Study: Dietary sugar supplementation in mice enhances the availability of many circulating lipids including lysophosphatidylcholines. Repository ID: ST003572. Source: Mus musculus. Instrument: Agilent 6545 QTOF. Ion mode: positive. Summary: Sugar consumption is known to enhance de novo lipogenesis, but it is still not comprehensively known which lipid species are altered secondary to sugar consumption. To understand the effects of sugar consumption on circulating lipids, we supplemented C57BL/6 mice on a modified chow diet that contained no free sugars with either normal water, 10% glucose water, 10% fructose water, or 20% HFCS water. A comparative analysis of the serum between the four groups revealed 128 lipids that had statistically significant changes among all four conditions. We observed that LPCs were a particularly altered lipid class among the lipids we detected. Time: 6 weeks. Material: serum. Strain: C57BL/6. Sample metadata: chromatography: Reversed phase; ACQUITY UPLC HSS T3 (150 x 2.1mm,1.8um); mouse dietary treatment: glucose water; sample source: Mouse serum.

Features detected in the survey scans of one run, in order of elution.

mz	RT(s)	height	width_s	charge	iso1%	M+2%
442.4	222	6.0e2	14	-	-	-
390.9	224	3.3e2	6	-	-	-
255.2	224	4.1e2	8	-	-	-
584.4	224	3.4e2	6	-	-	-
620.4	225	4.2e2	6	-	-	-
284.3	225	5.3e2	9	-	-	-
1496.6	226	3.5e2	12	-	-	-
573.4	227	1.2e3	8	-	-	-
880.8	227	2.7e2	5	-	-	-
615.2	227	5.3e2	12	-	-	-
814.1	228	8.5e2	9	1	50	-
448.3	228	5.2e2	5	-	-	-
576.4	228	6.3e2	6	-	-	-
530.4	228	3.2e2	18	-	-	-
362.3	229	7.8e2	10	-	-	-
619.2	229	3.3e2	8	-	-	-
763.3	230	1.2e3	11	1	51	-
614.2	230	1.5e3	11	-	-	-
792.1	230	8.8e2	9	-	-	-
777.3	230	5.9e2	10	-	-	-
502.4	230	5.9e2	20	-	-	-
749.3	231	1.4e3	12	1	54	-
554.3	231	3.9e2	6	-	-	-
892.5	231	3.2e2	11	-	-	-
511.4	231	3.6e2	6	-	-	-
412.9	231	3.5e2	6	-	-	-
175.1	232	6.3e2	10	-	-	-
265.3	233	7.7e2	8	-	-	-
742.3	233	6.6e2	7	1	63	-
619.4	233	3.2e2	4	-	-	-
566.3	233	1.4e3	7	-	-	-
617.4	233	7.5e2	7	1	40	-
532.4	234	5.7e2	7	-	-	-
488.4	235	4.4e2	9	-	-	-
562.4	235	7.3e2	15	-	-	-
467.4	235	6.7e2	8	-	-	-
424.3	235	5.6e2	9	-	-	-
743.4	235	5.4e2	2	-	-	-
567.3	235	5.0e2	7	-	-	-
300.3	235	4.0e2	7	-	-	-
